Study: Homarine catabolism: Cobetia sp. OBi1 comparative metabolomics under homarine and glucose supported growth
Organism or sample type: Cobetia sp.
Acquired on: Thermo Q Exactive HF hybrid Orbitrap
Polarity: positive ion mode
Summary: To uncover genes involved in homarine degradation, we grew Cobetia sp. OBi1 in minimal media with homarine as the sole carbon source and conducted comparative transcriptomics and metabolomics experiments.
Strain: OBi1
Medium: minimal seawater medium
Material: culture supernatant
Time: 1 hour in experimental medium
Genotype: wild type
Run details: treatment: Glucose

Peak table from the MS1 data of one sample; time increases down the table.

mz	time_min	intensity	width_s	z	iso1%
84.081	8.70	3.8e4	28	-	-
200.059	8.70	3.3e4	19	-	-
113.046	8.70	3.2e4	60	-	-
242.045	8.70	2.6e4	20	-	-
189.087	8.70	2.2e4	21	-	-
159.031	8.70	2.1e4	16	-	-
182.048	8.70	1.8e4	5	-	-
120.056	8.71	2.3e4	27	-	-
332.186	8.71	2.3e4	23	-	-
437.044	8.71	2.2e4	39	-	-
219.048	8.71	2.0e4	30	-	-
213.036	8.73	2.8e4	15	-	-
158.082	8.73	1.9e4	30	-	-
164.071	8.74	4.0e4	7	-	-
134.081	8.74	3.4e4	26	-	-
145.986	8.74	2.5e4	29	-	-
132.077	8.74	2.3e4	45	-	-
202.217	8.74	2.1e4	9	-	-
384.403	8.74	1.7e4	6	-	-
200.071	8.76	9.4e4	13	-	-
207.028	8.76	6.2e4	15	-	-
166.054	8.76	4.5e4	13	-	-
210.197	8.76	3.8e4	70	-	-
74.024	8.76	3.5e4	18	-	-
168.066	8.76	3.4e4	17	-	-
247.050	8.76	3.2e4	14	-	-
170.072	8.76	2.3e4	19	-	-
124.076	8.76	2.2e4	37	-	-
73.085	8.76	2.2e4	15	-	-
220.170	8.76	2.1e4	11	-	-
213.160	8.76	1.8e4	9	-	-
102.056	8.77	5.7e4	16	-	-
326.175	8.77	1.9e4	7	-	-
310.311	8.77	1.8e4	7	-	-
500.190	8.77	1.8e4	10	-	-
429.153	8.79	4.7e4	14	-	-
167.045	8.79	3.3e4	19	-	-
78.046	8.79	2.9e4	14	-	-
129.077	8.79	2.4e4	38	-	-
119.061	8.79	2.0e4	21	-	-
150.113	8.79	1.9e4	15	-	-
299.155	8.79	1.7e4	6	-	-
472.177	8.80	6.1e4	28	-	-
171.077	8.80	3.2e4	18	-	-
152.035	8.80	2.9e4	14	-	-
408.175	8.80	2.6e4	15	-	-
227.212	8.80	2.4e4	58	-	-
175.098	8.80	1.9e4	6	-	-
221.017	8.80	1.8e4	21	-	-
205.061	8.82	4.1e4	14	-	-
178.123	8.82	4.1e4	58	-	-
192.058	8.82	3.5e4	12	-	-
115.095	8.82	2.6e4	41	-	-
188.128	8.82	2.5e4	6	-	-
193.050	8.82	2.3e4	14	-	-
98.061	8.82	1.9e4	14	-	-
77.110	8.83	8.1e4	4	-	-
229.200	8.83	3.5e4	119	-	-
270.040	8.83	2.1e4	13	-	-
235.042	8.83	2.1e4	15	-	-
251.985	8.83	2.0e4	30	-	-
241.004	8.83	1.9e4	21	-	-
142.080	8.85	5.4e4	6	-	-
178.058	8.85	3.3e4	111	-	-
262.166	8.85	3.2e4	14	-	-
126.092	8.85	2.0e4	49	-	-
278.904	8.85	1.9e4	9	-	-
152.057	8.87	2.0e4	22	-	-
294.207	8.87	1.9e4	30	-	-
170.045	8.88	3.2e4	16	-	-
101.080	8.88	1.7e4	14	-	-
213.060	8.90	1.0e5	18	-	-
215.045	8.90	3.5e4	9	-	-
460.270	8.90	2.3e4	31	-	-
231.044	8.90	2.1e4	19	-	-
220.170	8.90	2.0e4	6	-	-
115.123	8.91	1.4e5	125	-	-
147.081	8.91	2.5e4	10	-	-
134.072	8.91	1.9e4	9	-	-
358.130	8.91	1.8e4	23	-	-
140.127	8.93	2.5e4	84	-	-
340.349	8.93	1.8e4	13	-	-
166.087	8.93	1.7e4	10	-	-
708.512	8.93	1.7e4	7	-	-
105.075	8.94	1.6e5	102	-	-
120.096	8.94	4.6e4	14	-	-
275.278	8.94	2.3e4	18	-	-
285.201	8.94	1.8e4	11	-	-
150.103	8.96	2.6e4	29	-	-
117.114	8.96	2.5e4	41	-	-
371.327	8.96	2.4e4	30	-	-
141.066	8.96	2.2e4	6	-	-
223.035	8.96	2.1e4	11	-	-
185.165	8.96	2.0e4	65	-	-
73.085	8.96	1.7e4	8	-	-
231.077	8.97	1.8e4	13	-	-
182.045	8.99	5.4e4	11	-	-
109.102	8.99	1.9e4	36	-	-
478.208	8.99	1.8e4	17	-	-
76.104	9.00	1.2e5	15	-	-
275.992	9.00	9.4e4	14	-	-
142.080	9.00	4.2e4	9	-	-
75.097	9.00	2.8e4	14	-	-
199.049	9.00	2.5e4	19	-	-
201.092	9.00	2.4e4	10	-	-
291.966	9.00	2.2e4	14	-	-
124.076	9.00	2.1e4	6	-	-
242.223	9.02	5.0e4	15	-	-
431.149	9.02	3.9e4	17	-	-
372.089	9.02	3.5e4	15	-	-
373.096	9.03	1.3e5	15	-	-
196.061	9.03	7.9e4	11	-	-
360.207	9.03	6.4e4	13	-	-
399.191	9.03	4.0e4	12	-	-
124.112	9.03	3.5e4	17	-	-
137.108	9.03	2.2e4	18	-	-
413.988	9.03	2.0e4	18	-	-
680.481	9.03	1.9e4	23	-	-
354.170	9.03	1.9e4	9	-	-
302.306	9.03	1.9e4	30	-	-
198.149	9.03	1.8e4	9	-	-
273.127	9.03	1.7e4	21	-	-
418.153	9.05	5.8e4	13	-	-
158.097	9.05	1.7e4	5	-	-
243.134	9.07	5.6e4	10	-	-
211.048	9.07	3.1e4	18	-	-
230.045	9.07	3.1e4	13	-	-
164.141	9.07	2.5e4	10	-	-
339.182	9.07	2.3e4	18	-	-
157.097	9.08	2.2e4	24	-	-
97.065	9.08	2.0e4	39	-	-
115.095	9.11	1.9e4	4	-	-
316.189	9.11	1.9e4	7	-	-
258.040	9.13	3.4e4	18	-	-
184.061	9.13	2.3e4	12	-	-
108.045	9.13	2.3e4	14	-	-
119.061	9.13	2.2e4	14	-	-
536.166	9.13	2.0e4	8	-	-
183.010	9.13	1.9e4	9	-	-
106.053	9.14	4.0e4	6	-	-
219.048	9.14	1.7e4	18	-	-
154.050	9.16	1.6e5	12	-	-
216.066	9.16	4.7e4	15	-	-
136.040	9.16	3.8e4	12	-	-
127.123	9.16	1.8e4	12	-	-
167.093	9.16	1.8e4	6	-	-
136.076	9.16	1.7e4	15	-	-
218.139	9.17	1.3e5	11	-	-
202.108	9.17	1.2e5	17	1	14
146.093	9.17	2.4e4	13	-	-
232.061	9.19	3.6e4	17	-	-
282.031	9.19	2.0e4	14	-	-
158.081	9.19	2.0e4	10	-	-
165.068	9.19	1.8e4	7	-	-
164.137	9.19	1.7e4	9	-	-
240.104	9.20	3.8e4	6	-	-
140.057	9.20	3.6e4	15	-	-
257.153	9.20	2.2e4	15	-	-
157.170	9.22	4.1e4	67	-	-
168.066	9.22	1.9e4	8	-	-
106.053	9.23	4.7e4	6	-	-
151.087	9.23	2.2e4	20	-	-
421.173	9.23	1.8e4	7	-	-
159.113	9.25	1.8e4	23	-	-
140.107	9.27	1.8e4	14	-	-
140.035	9.28	3.1e4	11	-	-
185.056	9.28	2.9e4	8	-	-
245.186	9.28	2.8e4	13	-	-
318.080	9.28	2.4e4	18	-	-
159.031	9.28	1.9e4	5	-	-
124.076	9.28	1.9e4	14	-	-
250.051	9.30	1.1e5	119	-	-
391.961	9.30	4.7e4	7	-	-
176.092	9.30	4.2e4	25	-	-
198.124	9.30	2.9e4	23	-	-
182.048	9.30	2.3e4	14	-	-
189.114	9.30	2.0e4	8	-	-
92.071	9.30	1.9e4	6	-	-
144.928	9.30	1.9e4	14	-	-
210.076	9.30	1.7e4	6	-	-
60.058	9.31	1.5e5	41	-	-
106.053	9.33	4.0e4	9	-	-
152.071	9.33	3.2e4	32	-	-
141.066	9.34	2.1e4	8	-	-
242.045	9.36	5.3e4	10	-	-
396.395	9.36	4.8e4	67	-	-
158.166	9.36	4.1e4	44	-	-
174.113	9.36	2.9e4	4	-	-
474.894	9.36	2.8e4	15	-	-
279.060	9.37	6.3e4	98	-	-
141.114	9.37	3.8e4	6	-	-
270.149	9.37	3.7e4	9	-	-
186.186	9.37	2.8e4	116	-	-
126.078	9.37	2.5e4	14	-	-
139.988	9.39	8.7e4	48	-	-
94.046	9.39	7.4e4	9	-	-
161.096	9.39	5.1e4	22	-	-
279.160	9.39	4.5e4	17	-	-
98.061	9.39	3.7e4	26	-	-
310.045	9.39	2.7e4	8	-	-
